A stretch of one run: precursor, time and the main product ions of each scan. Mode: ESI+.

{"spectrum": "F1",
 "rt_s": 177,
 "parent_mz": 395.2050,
 "peak_list": [[116.0666,3],[153.0546,2],[214.0215,3],[227.0562,2],[265.1008,2],[283.0041,2],[295.1420,2],[310.0903,2],[317.0586,2],[343.1346,2],[370.1688,2],[379.3061,2],[393.1891,11],[395.2054,100]]}

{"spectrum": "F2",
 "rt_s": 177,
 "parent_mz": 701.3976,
 "peak_list": [[145.0505,7],[196.1415,8],[381.0092,7],[391.6985,9],[395.1841,8],[395.2320,9],[401.1079,10],[479.5500,10],[484.9951,9],[586.6981,7],[621.0959,8],[644.0072,41],[684.5642,12],[701.3914,100]]}

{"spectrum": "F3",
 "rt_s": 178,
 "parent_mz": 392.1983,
 "peak_list": [[81.0362,32],[159.0013,30],[167.0740,42],[191.0430,37],[193.1583,27],[207.0093,32],[215.9599,28],[219.0198,28],[220.8712,34],[231.1461,28],[283.1085,33],[296.1157,28],[310.6633,66],[392.1972,100]]}

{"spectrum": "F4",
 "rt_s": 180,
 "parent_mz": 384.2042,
 "peak_list": [[155.1031,9],[193.0201,9],[208.1402,11],[233.0792,8],[251.0899,11],[260.0945,11],[291.0456,8],[321.1678,8],[325.0757,13],[325.1644,12],[362.0938,10],[376.9950,11],[382.1991,24],[384.2058,100]]}

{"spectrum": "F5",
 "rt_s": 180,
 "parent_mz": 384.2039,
 "peak_list": [[109.0969,8],[141.0892,8],[147.9815,7],[180.0071,12],[185.0478,9],[197.0146,8],[251.1225,9],[277.1768,8],[279.1533,11],[295.1168,7],[313.1028,12],[314.1929,7],[338.1099,12],[384.2019,100]]}

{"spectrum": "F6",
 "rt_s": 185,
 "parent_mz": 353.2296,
 "peak_list": [[110.0324,10],[145.0975,7],[161.0077,7],[167.0686,6],[208.0954,6],[212.0665,9],[243.0912,7],[270.9470,6],[271.0975,7],[295.0450,6],[336.0082,7],[351.1809,19],[351.2178,28],[353.2270,100]]}

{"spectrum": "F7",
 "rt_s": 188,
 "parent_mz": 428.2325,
 "peak_list": [[133.0849,8],[144.0775,9],[144.9550,8],[151.0690,7],[166.0905,8],[181.0486,9],[197.0942,9],[209.0258,8],[213.9666,8],[232.1384,9],[339.1590,13],[417.1795,8],[417.7480,8],[428.2310,100]]}

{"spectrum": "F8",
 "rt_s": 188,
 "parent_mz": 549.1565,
 "peak_list": [[86.0969,3],[174.9943,3],[193.0857,3],[294.9571,4],[298.9820,3],[352.0070,3],[385.1551,3],[386.1211,3],[388.1253,3],[447.6817,3],[455.9841,3],[491.1301,3],[547.1619,3],[549.1573,100]]}

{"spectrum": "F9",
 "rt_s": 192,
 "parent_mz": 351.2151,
 "peak_list": [[89.0564,7],[204.9836,9],[209.0579,6],[215.0739,10],[283.1494,6],[287.1658,8],[293.0454,6],[293.1772,11],[295.1298,8],[305.1316,6],[333.1969,6],[349.1671,7],[349.1967,25],[351.2114,100]]}

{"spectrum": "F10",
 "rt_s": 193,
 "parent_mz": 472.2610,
 "peak_list": [[100.9833,6],[110.9735,6],[144.0751,5],[149.0181,6],[209.0362,6],[248.0917,5],[287.1238,7],[317.0338,7],[369.0103,5],[451.7012,7],[454.5338,6],[469.2559,11],[469.8005,7],[472.2558,100]]}

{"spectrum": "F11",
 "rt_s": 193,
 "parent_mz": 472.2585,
 "peak_list": [[85.0283,10],[89.0588,14],[162.0353,10],[197.9866,11],[232.1297,13],[337.0469,8],[429.1492,11],[459.5348,10],[461.2650,11],[469.2404,11],[469.2760,18],[469.3126,11],[469.7512,12],[472.2580,100]]}

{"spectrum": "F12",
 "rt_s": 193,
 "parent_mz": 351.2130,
 "peak_list": [[93.0720,7],[121.1022,6],[127.0680,6],[187.0392,8],[203.0998,8],[228.1250,7],[235.0925,7],[235.1294,6],[269.1433,6],[272.1744,7],[293.1259,6],[308.3714,9],[349.2056,13],[351.2157,100]]}

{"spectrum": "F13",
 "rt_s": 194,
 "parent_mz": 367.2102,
 "peak_list": [[142.9950,18],[144.0773,33],[147.0452,22],[170.0318,36],[177.0098,27],[192.0162,22],[234.1254,23],[251.1262,100],[258.0752,21],[291.0084,26],[291.1577,25],[294.0667,35],[365.1931,30],[365.2318,23]]}

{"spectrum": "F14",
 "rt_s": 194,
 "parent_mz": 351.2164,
 "peak_list": [[135.0787,4],[167.0358,5],[185.1344,4],[201.0434,5],[235.0955,7],[247.9335,6],[277.0964,6],[279.0709,4],[293.1707,6],[333.8023,7],[335.1834,4],[349.0755,5],[349.1999,25],[351.2130,100]]}

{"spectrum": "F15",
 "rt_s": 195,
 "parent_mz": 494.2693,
 "peak_list": [[137.0526,9],[239.0853,11],[251.0767,10],[348.9944,9],[361.8601,8],[381.0704,11],[385.1071,8],[447.1288,9],[457.2660,12],[477.0988,10],[483.2896,8],[491.2535,20],[491.7533,11],[494.2746,100]]}

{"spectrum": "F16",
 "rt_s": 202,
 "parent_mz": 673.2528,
 "peak_list": [[145.0561,12],[151.0401,47],[163.0826,15],[169.0522,31],[181.0511,100],[287.1199,13],[295.1455,13],[313.0862,24],[323.0446,11],[343.1066,21],[344.0904,14],[366.1652,14],[622.0260,14],[671.2373,12]]}

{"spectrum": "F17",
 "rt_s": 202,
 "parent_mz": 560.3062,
 "peak_list": [[205.1417,7],[254.1396,6],[280.0132,9],[290.1346,7],[330.0478,8],[339.1317,7],[346.2175,7],[458.9154,7],[489.3545,6],[549.8370,10],[557.2913,11],[557.8031,10],[558.3279,9],[560.3121,100]]}

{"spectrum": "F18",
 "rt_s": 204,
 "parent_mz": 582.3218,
 "peak_list": [[184.0750,13],[191.0859,9],[210.1140,10],[243.9612,9],[349.1705,11],[372.9213,10],[518.9611,10],[522.1189,11],[571.3258,9],[579.3042,12],[579.8011,11],[579.8541,9],[580.3495,14],[582.3229,100]]}

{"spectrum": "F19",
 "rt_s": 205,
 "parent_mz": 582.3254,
 "peak_list": [[166.0917,8],[177.0328,7],[184.0742,11],[190.0453,8],[232.1268,9],[273.0261,8],[279.1705,14],[342.2438,8],[474.2040,8],[519.4576,9],[579.2953,14],[579.8365,12],[580.3384,13],[582.3233,100]]}

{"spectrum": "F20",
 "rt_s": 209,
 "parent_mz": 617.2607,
 "peak_list": [[245.9371,49],[246.9228,24],[254.9269,23],[267.9441,26],[289.9382,26],[331.9543,48],[351.9611,26],[373.9647,22],[393.9681,49],[413.9754,28],[477.9862,46],[540.0062,92],[558.0161,47],[617.2562,100]]}

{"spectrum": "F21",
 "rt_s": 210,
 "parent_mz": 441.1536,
 "peak_list": [[165.0572,8],[167.0604,10],[169.0169,8],[193.0157,10],[207.1118,11],[237.1184,10],[304.0150,8],[317.1173,13],[319.1566,8],[336.1368,10],[350.1547,8],[372.0805,11],[438.9369,10],[441.1547,100]]}

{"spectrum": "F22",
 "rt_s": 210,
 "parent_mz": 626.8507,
 "peak_list": [[207.0542,7],[243.9404,10],[244.9274,8],[246.9283,12],[247.9351,10],[267.9403,12],[308.9870,8],[337.1130,7],[351.9683,8],[393.9763,15],[541.0042,14],[623.0322,49],[624.0373,100],[625.0410,18]]}

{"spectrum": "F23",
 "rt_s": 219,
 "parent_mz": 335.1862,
 "peak_list": [[83.0480,8],[139.0751,7],[174.0768,8],[179.0720,8],[216.0720,7],[225.9225,8],[243.1117,6],[251.1184,8],[255.0425,8],[284.0862,6],[286.9991,7],[294.9623,9],[333.2031,7],[335.1826,100]]}

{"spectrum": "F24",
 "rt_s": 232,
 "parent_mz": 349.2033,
 "peak_list": [[153.0546,5],[180.0919,6],[195.0936,5],[237.1622,7],[251.1262,5],[252.1163,9],[253.0707,7],[261.1505,8],[273.0034,7],[286.0833,5],[304.1080,7],[322.0817,5],[347.1817,14],[349.1987,100]]}

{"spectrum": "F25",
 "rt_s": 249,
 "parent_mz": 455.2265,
 "peak_list": [[151.1051,7],[161.0110,7],[218.0759,7],[247.1000,12],[255.9814,11],[267.1099,8],[271.0268,7],[327.0338,7],[340.2109,7],[364.2188,7],[372.1040,7],[403.9781,7],[422.5168,7],[455.2276,100]]}

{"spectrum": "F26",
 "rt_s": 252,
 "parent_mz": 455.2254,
 "peak_list": [[154.9245,7],[182.0425,10],[234.1737,8],[269.0448,7],[327.0644,7],[350.2352,7],[388.4324,9],[389.6737,8],[405.0884,7],[437.0685,9],[452.2880,7],[453.1793,7],[453.2417,7],[455.2272,100]]}

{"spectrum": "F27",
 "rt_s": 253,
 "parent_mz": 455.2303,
 "peak_list": [[185.0203,8],[185.1299,7],[222.0737,9],[272.9637,7],[277.1270,10],[279.0503,7],[285.1194,9],[287.9864,7],[404.9840,7],[425.1293,7],[447.4738,9],[452.2866,14],[453.2771,11],[455.2267,100]]}

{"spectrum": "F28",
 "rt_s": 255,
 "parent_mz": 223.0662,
 "peak_list": [[170.9976,19],[180.9816,37],[184.9738,19],[185.0480,19],[197.0148,28],[198.9701,19],[207.0397,16],[209.0110,46],[223.0655,100]]}

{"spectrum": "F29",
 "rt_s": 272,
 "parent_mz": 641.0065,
 "peak_list": [[117.9933,64],[133.0767,50],[135.0820,55],[207.1043,52],[319.0102,61],[355.4335,57],[357.1292,79],[376.9133,57],[414.1906,61],[437.3808,54],[525.6295,55],[559.0793,59],[601.2141,50],[641.0084,100]]}

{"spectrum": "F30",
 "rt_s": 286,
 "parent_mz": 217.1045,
 "peak_list": [[84.9502,9],[94.9791,5],[136.9500,7],[151.9770,6],[157.1232,5],[173.0109,11],[174.9937,5],[178.0982,9],[182.9885,14],[189.0401,6],[195.9789,9],[202.0883,7],[211.0215,8],[217.1060,100]]}
